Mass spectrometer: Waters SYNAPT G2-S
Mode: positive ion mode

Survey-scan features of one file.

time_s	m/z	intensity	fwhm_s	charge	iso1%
616	312.363	3.1e2	43	-	-
616	801.680	2.9e2	14	-	-
617	703.505	2.6e3	4	2	77
617	612.554	1.2e3	5	1	30
617	733.524	4.1e2	3	-	-
618	681.493	4.0e3	3	2	73
618	826.622	4.1e2	12	-	-
618	801.691	3.4e2	13	-	-
618	794.726	3.4e2	12	-	-
619	659.480	4.6e3	3	2	57
619	696.649	1.8e3	9	1	45
619	626.662	3.2e2	14	-	-
620	810.753	6.4e2	29	-	-
620	459.280	4.4e2	17	-	-
621	637.467	6.0e3	4	2	68
621	420.344	1.5e3	4	1	33
621	284.331	7.0e2	20	-	-
621	439.221	4.4e2	16	-	-
621	747.554	4.1e2	10	-	-
621	639.476	3.5e2	8	-	-
621	173.079	3.4e2	7	-	-
621	823.758	3.0e2	19	-	-
621	739.577	3.0e2	14	-	-
622	551.633	1.4e3	7	-	-
622	533.308	5.0e2	27	-	-
622	594.459	4.6e2	7	-	-
622	850.781	4.5e2	23	-	-
622	682.518	4.3e2	7	-	-
622	677.507	4.1e2	28	-	-
622	577.435	3.4e2	4	-	-
622	844.694	3.2e2	38	-	-
623	593.440	6.5e3	4	2	81
623	859.608	1.3e3	8	-	-
623	584.928	8.7e2	3	2	78
623	845.697	6.8e2	44	-	-
623	417.239	4.9e2	17	-	-
623	697.658	4.8e2	8	-	-
623	523.340	4.8e2	8	-	-
623	507.364	3.8e2	6	-	-
623	638.570	3.8e2	10	-	-
623	687.198	3.7e2	12	-	-
623	815.643	3.1e2	7	-	-
623	921.728	3.0e2	10	-	-
624	571.428	6.5e3	4	2	70
624	562.916	9.5e2	3	2	78
624	556.408	7.7e2	17	-	-
624	326.377	5.6e2	10	-	-
624	335.167	3.4e2	61	-	-
625	684.203	2.0e3	14	1	62
625	550.414	1.4e3	6	-	-
625	263.237	6.0e2	14	-	-
625	875.581	3.7e2	12	-	-
625	280.097	3.2e2	17	-	-
625	593.414	3.0e2	30	-	-
626	549.414	6.1e3	4	2	63
626	606.467	2.3e3	9	2	68
626	540.901	1.5e3	4	-	-
626	732.520	5.2e2	11	-	-
626	1046.758	4.1e2	10	1	63
626	598.627	3.8e2	28	-	-
626	103.956	3.2e2	58	-	-
626	313.187	3.2e2	11	-	-
626	776.531	3.1e2	10	-	-
626	871.704	3.0e2	9	-	-
627	527.401	5.2e3	4	2	60
627	518.887	2.0e3	4	2	68
627	666.641	5.1e2	5	-	-
627	649.411	4.1e2	11	-	-
627	598.485	3.8e2	9	-	-
627	554.461	3.3e2	14	-	-
627	598.456	3.0e2	18	-	-
628	505.388	3.7e3	5	-	-
628	496.875	3.0e3	5	-	-
629	948.718	2.1e3	5	-	-
629	483.374	1.5e3	5	-	-
629	1002.734	1.1e3	6	1	50
629	822.751	5.9e2	11	-	-
629	275.164	3.4e2	16	-	-
629	792.669	3.2e2	20	-	-
631	904.692	3.3e3	4	1	43
631	796.739	9.5e2	7	-	-
631	355.285	8.6e2	25	-	-
631	860.606	6.0e2	14	-	-
631	419.315	5.7e2	6	-	-
631	838.782	5.0e2	18	-	-
631	512.378	4.9e2	32	-	-
631	811.754	4.8e2	8	-	-
631	850.785	4.5e2	9	1	83
631	844.682	4.4e2	11	-	-
631	806.723	4.1e2	14	-	-
631	858.700	4.0e2	11	1	87
631	430.388	3.9e2	56	-	-
631	825.767	3.8e2	27	-	-
631	789.634	3.8e2	17	-	-
631	231.252	3.4e2	10	-	-
631	908.708	3.3e2	21	1	82
631	335.125	3.2e2	9	-	-
631	856.731	3.1e2	12	-	-
631	746.555	3.0e2	10	-	-
632	860.668	3.2e3	6	1	42
632	726.536	5.6e2	17	-	-
632	481.470	5.3e2	8	-	-
632	871.715	5.3e2	35	-	-
632	668.620	3.5e2	6	-	-
632	388.393	3.3e2	41	-	-
633	958.703	2.0e3	8	1	66
633	817.664	5.5e2	37	-	-
633	577.434	3.4e2	7	-	-
633	666.632	3.2e2	7	-	-
633	504.438	3.0e2	6	-	-
633	520.411	2.9e2	10	-	-
634	816.641	3.2e3	4	1	56
634	447.403	1.0e3	5	-	-
634	542.564	4.6e2	5	-	-
634	935.606	3.4e2	10	-	-
634	717.508	3.2e2	19	-	-
635	914.677	3.5e3	7	1	58
635	772.613	3.2e3	3	1	36
635	814.595	4.2e2	5	-	-
635	469.387	3.0e2	4	-	-
635	158.097	3.0e2	7	-	-
636	728.597	6.7e2	7	-	-
636	489.286	5.5e2	20	-	-
636	895.714	4.1e2	57	-	-
636	557.407	3.7e2	25	-	-
636	215.126	3.3e2	41	-	-
636	898.768	3.1e2	29	-	-
637	728.585	2.3e3	4	1	51
637	891.580	7.8e2	8	1	71
637	770.568	3.7e2	10	1	71
637	850.792	3.5e2	5	-	-
637	658.508	3.4e2	13	-	-
637	250.179	3.0e2	14	-	-
637	776.617	3.0e2	12	-	-
638	870.651	5.6e3	9	1	52
638	684.559	1.8e3	3	-	-
638	761.218	4.3e2	22	-	-
638	335.165	3.8e2	7	-	-
638	720.522	3.1e2	41	-	-
639	758.221	1.2e3	20	-	-
639	717.498	3.0e2	24	-	-
640	640.535	1.8e3	4	1	36
640	726.541	4.6e2	10	-	-
640	813.600	4.5e2	6	-	-
640	917.698	3.4e2	10	-	-
640	897.737	3.1e2	7	-	-
640	801.638	3.0e2	12	-	-
641	596.509	1.7e3	3	-	-
641	847.554	9.1e2	10	1	59
641	796.732	5.4e2	6	-	-
641	831.576	4.0e2	8	1	76
641	864.670	3.9e2	5	-	-
642	963.711	2.3e3	3	-	-
642	760.219	6.5e2	22	-	-
642	787.553	4.9e2	10	-	-
642	804.533	4.7e2	10	-	-
642	638.477	4.2e2	30	-	-
642	601.439	4.1e2	17	-	-
642	830.675	4.0e2	45	-	-
642	843.703	3.3e2	10	-	-
643	610.183	3.5e3	8	1	57
643	635.487	2.4e3	9	2	68
643	447.404	1.4e3	6	-	-
643	508.456	8.5e2	3	-	-
643	613.178	5.4e2	6	-	-
643	871.703	3.8e2	9	-	-
643	351.141	3.8e2	52	-	-
643	743.616	3.1e2	11	-	-
644	577.334	5.8e2	18	-	-
644	857.696	4.8e2	21	-	-
645	803.527	1.2e3	9	1	25
645	828.628	1.1e3	11	1	20
645	759.221	8.5e2	23	-	-
645	550.342	6.5e2	19	-	-
645	455.313	6.3e2	18	-	-
645	908.705	4.1e2	14	-	-
645	788.558	3.7e2	13	-	-
645	719.512	3.3e2	9	-	-
645	787.589	3.2e2	13	-	-
645	721.540	3.1e2	13	-	-
645	842.673	3.0e2	21	-	-
645	626.976	3.0e2	8	2	56
647	759.500	1.6e3	8	-	-
647	743.527	9.7e2	7	1	60
647	824.771	9.2e2	7	-	-
647	471.285	7.4e2	14	1	30
647	506.316	6.0e2	15	-	-
647	876.796	5.4e2	10	-	-
647	850.783	5.1e2	14	-	-
647	768.707	5.0e2	25	-	-
647	771.556	5.0e2	14	-	-
647	565.564	4.8e2	11	-	-
647	923.745	4.2e2	38	-	-
647	836.776	4.1e2	11	-	-
647	855.741	3.8e2	16	-	-
647	539.365	3.7e2	7	-	-
647	921.728	3.5e2	41	-	-
647	639.484	3.4e2	13	-	-
647	813.694	3.4e2	31	-	-
647	789.624	3.4e2	10	-	-
647	804.652	3.3e2	26	-	-
647	163.097	3.2e2	11	-	-
647	920.714	3.0e2	9	-	-
648	738.571	6.7e3	11	1	49
648	587.549	5.0e2	11	-	-
648	814.591	4.2e2	12	-	-
648	240.233	3.8e2	19	-	-
648	663.451	3.1e2	35	-	-
649	695.547	1.9e3	8	-	-
649	715.473	1.8e3	9	-	-
649	361.365	6.8e2	35	-	-
649	603.526	4.8e2	15	-	-
649	335.168	4.5e2	8	-	-
649	964.766	4.0e2	19	1	90
649	700.519	3.7e2	33	-	-
649	689.492	3.3e2	23	-	-
650	699.497	9.8e2	10	-	-
650	760.505	7.6e2	9	1	72
650	720.534	4.3e2	11	-	-
650	902.815	3.5e2	36	-	-
650	195.122	3.4e2	81	-	-
651	280.096	4.8e2	30	-	-
651	820.648	4.0e2	35	-	-
651	776.535	3.9e2	20	-	-
651	714.583	3.7e2	11	-	-
651	859.709	3.6e2	24	-	-
651	829.686	3.0e2	14	-	-
652	869.689	3.9e2	19	-	-
652	855.684	3.9e2	36	-	-
652	838.784	3.5e2	17	-	-
652	813.634	3.4e2	25	-	-
652	402.359	3.3e2	12	-	-
652	787.577	3.2e2	8	-	-
652	874.776	3.2e2	14	-	-
652	549.488	3.1e2	13	-	-
653	694.544	4.6e3	9	1	48
653	699.503	8.8e2	12	-	-
653	719.522	7.7e2	31	1	55
653	816.657	4.7e2	32	-	-
653	860.716	3.8e2	21	-	-
653	703.444	3.6e2	7	-	-
653	177.112	3.4e2	38	-	-
653	665.386	3.0e2	23	-	-
654	650.522	1.2e3	7	-	-
654	671.448	1.1e3	9	-	-
654	655.475	1.1e3	7	-	-
654	677.438	9.2e2	4	-	-
654	884.667	7.5e2	6	1	51
654	703.546	5.3e2	15	1	50
654	857.709	4.4e2	5	-	-
654	733.509	4.2e2	8	-	-
654	561.364	3.3e2	14	-	-
655	703.453	9.3e2	3	-	-
655	522.469	5.2e2	4	-	-
655	656.492	5.2e2	13	-	-
655	523.471	4.7e2	15	-	-
655	301.075	4.1e2	84	-	-
655	677.516	4.0e2	13	-	-
656	494.565	2.2e3	5	1	38
656	796.737	7.9e2	19	-	-
656	843.681	7.3e2	36	-	-
656	698.590	4.3e2	19	-	-
656	761.564	3.6e2	27	-	-
656	787.679	3.6e2	16	-	-
656	663.450	2.9e2	10	-	-
657	230.248	1.3e3	111	1	18
657	650.515	1.1e3	12	1	43
657	898.780	3.8e2	36	-	-
657	719.510	3.3e2	6	-	-
657	712.611	3.2e2	18	-	-
657	687.479	3.0e2	9	-	-
658	840.639	1.8e3	6	1	45
658	682.509	6.3e2	33	-	-
658	829.662	6.2e2	4	-	-
658	439.193	5.0e2	13	-	-
658	431.348	4.6e2	8	-	-
658	842.668	3.8e2	29	-	-
658	215.126	3.8e2	17	-	-
658	638.393	3.4e2	32	-	-
659	665.009	1.5e3	12	1	16
659	665.517	5.1e2	13	2	46
660	831.680	6.5e2	23	-	-
660	611.448	5.9e2	8	1	40
660	720.528	5.6e2	7	-	-
660	840.650	4.3e2	10	-	-
660	393.296	3.1e2	15	-	-
660	760.225	3.0e2	20	-	-
661	283.262	3.8e2	23	-	-
661	731.522	3.7e2	9	-	-
661	291.141	3.6e2	13	-	-
661	522.384	3.4e2	19	-	-
661	717.562	3.3e2	9	-	-
663	664.508	2.1e3	11	1	28
663	824.768	1.0e3	43	1	45
663	797.619	9.8e2	5	-	-
663	445.263	6.8e2	19	-	-
663	843.691	6.7e2	17	-	-
663	627.422	6.3e2	7	-	-
663	817.668	5.8e2	6	1	71
663	733.540	4.8e2	42	-	-
663	826.634	4.3e2	11	-	-
663	621.362	4.1e2	29	-	-
663	618.566	4.0e2	10	-	-
663	702.533	3.6e2	43	-	-
663	761.573	3.5e2	7	-	-
663	920.716	3.4e2	46	-	-
663	864.674	3.2e2	20	-	-
663	768.707	3.2e2	19	-	-
663	917.699	3.1e2	11	-	-
663	864.797	3.0e2	24	-	-
663	828.707	2.9e2	15	-	-
663	820.657	2.9e2	10	-	-
664	794.718	4.4e2	15	-	-
664	795.726	3.7e2	46	-	-
664	550.338	3.6e2	13	-	-
664	722.547	3.2e2	17	-	-
664	827.654	3.0e2	12	-	-
664	605.473	3.0e2	24	-	-
665	550.344	4.3e2	10	-	-
665	915.675	3.9e2	22	-	-
665	871.701	3.8e2	27	-	-
665	361.369	3.6e2	10	-	-
665	899.780	3.0e2	8	-	-
665	103.075	3.0e2	15	-	-
666	831.673	5.1e2	19	-	-
666	832.682	4.9e2	27	-	-
666	815.646	4.6e2	27	-	-
666	487.303	4.1e2	9	-	-
666	838.788	3.6e2	13	-	-
666	133.063	3.0e2	8	-	-
666	801.687	3.0e2	13	-	-
666	350.253	3.0e2	18	-	-
667	533.311	5.5e2	6	-	-
667	395.166	4.2e2	19	-	-
668	726.536	5.2e2	39	-	-
668	583.405	3.2e2	49	-	-
668	743.523	2.9e2	10	-	-
669	469.328	2.8e3	16	1	31
669	485.302	2.8e3	16	1	36
669	752.587	2.4e3	4	1	40
669	739.573	3.3e2	8	-	-
669	537.536	3.0e2	5	-	-
670	640.586	4.5e3	6	1	46
670	745.535	5.2e2	47	-	-
670	859.716	5.0e2	20	-	-
670	787.621	4.3e2	15	-	-
670	871.726	3.8e2	7	-	-
670	258.277	3.7e2	9	-	-
670	729.562	3.0e2	27	-	-
671	626.658	3.2e3	11	1	52
671	505.182	7.5e2	48	-	-
671	559.515	4.5e2	8	-	-
671	745.545	3.9e2	10	-	-
671	891.660	3.5e2	8	-	-
671	898.733	3.4e2	35	-	-
671	663.459	3.3e2	27	-	-
671	447.345	3.1e2	15	-	-
672	551.501	4.6e2	42	-	-
672	834.752	4.2e2	61	-	-
672	335.166	3.8e2	16	-	-
672	570.456	3.3e2	101	-	-
672	217.105	3.3e2	28	-	-
673	919.707	4.9e2	9	-	-
673	575.491	4.6e2	10	-	-
674	848.768	4.9e2	18	-	-
674	733.525	4.8e2	15	1	75
674	801.635	4.5e2	11	-	-
674	856.685	3.1e2	29	-	-
674	771.560	3.1e2	31	-	-
675	708.560	2.1e3	4	1	33
675	448.375	1.1e3	3	-	-
675	610.576	9.2e2	5	1	52
675	817.664	7.5e2	16	-	-
675	539.374	5.2e2	8	-	-
675	537.485	4.5e2	11	-	-
675	827.633	4.4e2	12	-	-
675	594.367	3.8e2	23	-	-
675	483.219	2.9e2	70	-	-
676	845.686	6.9e2	13	-	-
676	829.660	5.0e2	8	1	58
676	133.086	4.1e2	7	-	-
676	919.694	3.1e2	28	-	-
677	357.212	7.2e2	20	-	-
677	533.309	5.6e2	69	-	-
677	580.514	5.0e2	7	-	-
677	776.536	4.4e2	80	-	-
677	908.699	3.9e2	37	-	-
677	857.683	3.2e2	12	-	-
679	593.416	7.0e3	8	1	38
679	577.442	3.7e3	7	1	33
679	572.487	3.7e3	6	1	39
679	383.315	2.1e3	6	1	26
679	694.030	1.4e3	13	-	-
679	621.449	7.8e2	15	-	-
679	666.602	7.4e2	19	-	-
679	700.570	7.3e2	5	1	42
679	782.719	6.5e2	12	-	-
679	691.491	5.8e2	22	-	-
679	577.514	4.8e2	15	-	-
679	811.755	4.4e2	23	-	-
